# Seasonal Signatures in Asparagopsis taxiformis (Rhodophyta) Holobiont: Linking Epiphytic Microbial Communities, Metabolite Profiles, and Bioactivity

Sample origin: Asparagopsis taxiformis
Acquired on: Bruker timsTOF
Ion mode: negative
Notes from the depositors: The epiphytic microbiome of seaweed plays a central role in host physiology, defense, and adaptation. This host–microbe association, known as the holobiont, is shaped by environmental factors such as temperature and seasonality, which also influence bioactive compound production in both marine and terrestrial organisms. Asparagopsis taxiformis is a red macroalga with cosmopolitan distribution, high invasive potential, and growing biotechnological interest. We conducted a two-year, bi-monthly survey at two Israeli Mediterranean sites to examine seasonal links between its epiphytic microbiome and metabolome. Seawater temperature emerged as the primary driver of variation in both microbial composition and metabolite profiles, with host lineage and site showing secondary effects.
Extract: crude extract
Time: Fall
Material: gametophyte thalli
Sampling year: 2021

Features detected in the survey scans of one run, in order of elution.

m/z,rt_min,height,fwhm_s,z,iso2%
506.832,13.58,2.9e3,35,-,-
417.857,13.58,1.4e3,10,-,-
500.815,13.60,1.9e3,45,-,-
350.870,13.62,3.8e3,34,-,-
612.796,13.62,1.9e3,12,-,-
291.896,13.62,1.8e3,22,-,-
456.835,13.64,1.8e3,32,-,-
184.968,13.64,1.5e3,33,-,-
262.908,13.68,1.5e3,14,-,-
299.045,13.70,3.3e3,14,-,-
512.980,13.71,2.4e3,8,-,-
343.063,13.71,1.6e3,6,-,-
321.080,13.71,1.4e3,5,-,-
407.017,13.74,2.5e3,11,-,-
447.009,13.74,1.5e3,6,-,-
355.150,13.76,2.2e3,5,-,-
341.045,13.76,2.0e3,8,-,-
140.978,13.80,3.8e3,42,-,-
204.913,13.80,3.4e3,49,-,-
350.840,13.83,1.6e3,26,-,-
161.100,13.83,1.5e3,11,-,-
288.887,13.85,2.4e3,69,-,-
284.867,13.85,2.1e3,36,-,-
156.921,13.85,2.0e3,45,-,-
244.875,13.87,3.9e3,42,-,-
118.952,13.87,1.4e3,22,-,-
166.957,13.88,1.9e3,36,-,-
209.155,13.90,1.9e3,4,-,-
392.856,13.90,1.5e3,10,-,-
265.149,13.94,1.9e3,4,-,-
180.926,13.94,1.6e3,30,-,-
178.903,13.95,2.9e3,46,-,-
206.155,13.97,3.3e3,5,-,-
286.891,13.97,2.1e3,38,-,-
311.169,13.99,2.5e3,5,-,-
171.139,13.99,1.4e3,4,-,-
305.216,14.04,2.7e3,7,-,-
352.863,14.06,2.1e3,55,-,-
325.184,14.07,2.9e3,7,-,-
226.830,14.09,1.5e3,42,-,-
118.952,14.11,1.6e3,10,-,-
339.200,14.16,3.0e3,6,-,-
274.181,14.16,1.9e3,4,-,-
473.282,14.21,2.8e3,5,-,-
566.479,14.25,2.0e3,26,-,-
429.212,14.28,1.2e3,8,-,-
199.171,14.30,3.6e3,7,-,-
172.843,14.31,1.9e3,74,-,-
429.247,14.33,2.5e3,46,-,-
443.141,14.33,2.0e3,37,-,-
465.313,14.33,1.5e3,21,-,-
383.174,14.35,1.4e3,11,-,-
419.151,14.37,3.1e3,16,-,-
421.148,14.37,1.6e3,12,-,-
240.079,14.37,1.4e3,32,-,-
815.588,14.37,1.1e3,10,-,-
719.318,14.38,1.9e3,32,-,-
469.238,14.38,1.5e3,36,-,-
409.265,14.40,3.1e3,36,-,-
327.180,14.40,1.4e3,9,-,-
534.354,14.40,1.4e3,16,-,-
236.105,14.40,1.0e3,12,-,-
307.195,14.42,2.5e3,35,-,-
343.267,14.42,1.7e3,28,-,-
184.864,14.42,1.3e3,11,-,-
225.186,14.43,2.4e3,4,-,-
351.327,14.43,1.3e3,7,-,-
511.360,14.45,3.4e3,27,-,-
453.271,14.45,2.2e3,25,-,-
100.934,14.45,2.2e3,33,-,-
587.339,14.45,1.6e3,14,-,-
465.224,14.45,1.5e3,31,-,-
678.553,14.45,1.3e3,17,-,-
345.282,14.45,1.1e3,9,-,-
533.352,14.47,2.8e3,35,-,-
468.289,14.47,2.5e3,37,-,-
284.260,14.47,2.3e3,30,-,-
489.267,14.47,1.3e3,15,-,-
375.293,14.49,2.6e3,27,-,-
467.231,14.49,2.4e3,38,-,-
213.186,14.49,1.8e3,5,-,-
519.391,14.50,2.8e3,24,-,-
641.573,14.50,2.1e3,25,-,-
701.593,14.52,2.4e3,31,1,-
156.955,14.52,1.5e3,36,-,-
331.288,14.52,1.2e3,16,-,-
312.291,14.54,2.1e3,45,-,-
449.294,14.54,1.7e3,22,-,-
592.494,14.54,1.5e3,11,-,-
617.482,14.55,1.5e3,25,-,-
677.549,14.59,2.8e3,28,-,-
700.324,14.61,2.1e3,28,-,-
679.548,14.61,1.5e3,22,-,-
299.045,14.61,1.3e3,19,-,-
676.270,14.61,1.1e3,16,-,-
239.202,14.62,2.7e3,6,-,-
172.958,14.62,2.4e3,42,-,-
221.067,14.62,1.6e3,38,-,-
261.060,14.62,1.4e3,18,-,-
691.287,14.68,2.4e3,30,-,-
136.892,14.77,2.1e3,49,-,-
